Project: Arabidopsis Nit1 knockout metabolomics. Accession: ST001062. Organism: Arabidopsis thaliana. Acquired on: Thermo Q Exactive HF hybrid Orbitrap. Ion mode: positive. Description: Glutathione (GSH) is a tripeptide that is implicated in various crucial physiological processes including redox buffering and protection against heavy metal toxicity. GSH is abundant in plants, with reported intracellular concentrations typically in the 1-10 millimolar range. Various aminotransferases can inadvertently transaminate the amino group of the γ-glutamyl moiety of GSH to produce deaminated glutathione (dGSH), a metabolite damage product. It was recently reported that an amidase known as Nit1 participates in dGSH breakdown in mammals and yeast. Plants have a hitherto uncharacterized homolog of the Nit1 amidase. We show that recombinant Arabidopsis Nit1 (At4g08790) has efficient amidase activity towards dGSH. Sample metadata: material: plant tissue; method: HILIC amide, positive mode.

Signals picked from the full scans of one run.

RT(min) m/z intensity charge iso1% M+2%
9.86 583.895 5.8e5 - - -
9.86 470.912 5.6e5 - - -
9.86 304.969 5.5e5 - - -
9.86 95.546 5.1e5 - - -
9.86 359.975 5.1e5 - - -
9.86 298.941 4.8e5 - - -
9.86 610.889 4.4e5 - - -
9.86 171.043 2.9e6 1 6 -
9.86 94.546 2.8e6 - - -
9.86 400.939 1.7e6 - - -
9.86 327.985 1.6e6 - - -
9.86 202.192 1.3e6 - - -
9.86 100.024 1.3e6 1 15 22
9.86 103.050 9.5e5 - - -
9.86 514.920 8.3e5 1 53 71
9.86 287.959 8.1e5 - - -
9.86 498.908 7.2e5 - - -
9.86 582.894 6.6e5 - - -
9.86 538.937 6.5e5 - - -
9.86 241.016 6.5e5 - - -
9.86 329.983 6.3e5 - - -
9.86 164.067 6.3e5 - - -
9.86 428.934 4.7e5 - - -
9.86 139.527 4.6e5 - - -
9.86 384.927 4.6e5 - - -
9.86 66.254 4.4e5 - - -
9.86 469.915 4.4e5 - - -
9.86 403.938 4.3e5 - - -
9.86 65.011 4.2e5 - - -
9.87 83.536 3.3e6 - - -
9.87 182.963 2.0e6 - - -
9.87 94.545 1.6e6 - - -
9.87 68.982 1.6e6 - - -
9.87 141.051 1.1e6 - - -
9.87 71.029 1.0e6 - - -
9.87 92.541 8.0e5 - - -
9.87 412.921 7.1e5 1 40 -
9.87 83.015 4.6e5 - - -
9.87 66.019 4.4e5 - - -
9.87 452.951 4.2e5 - - -
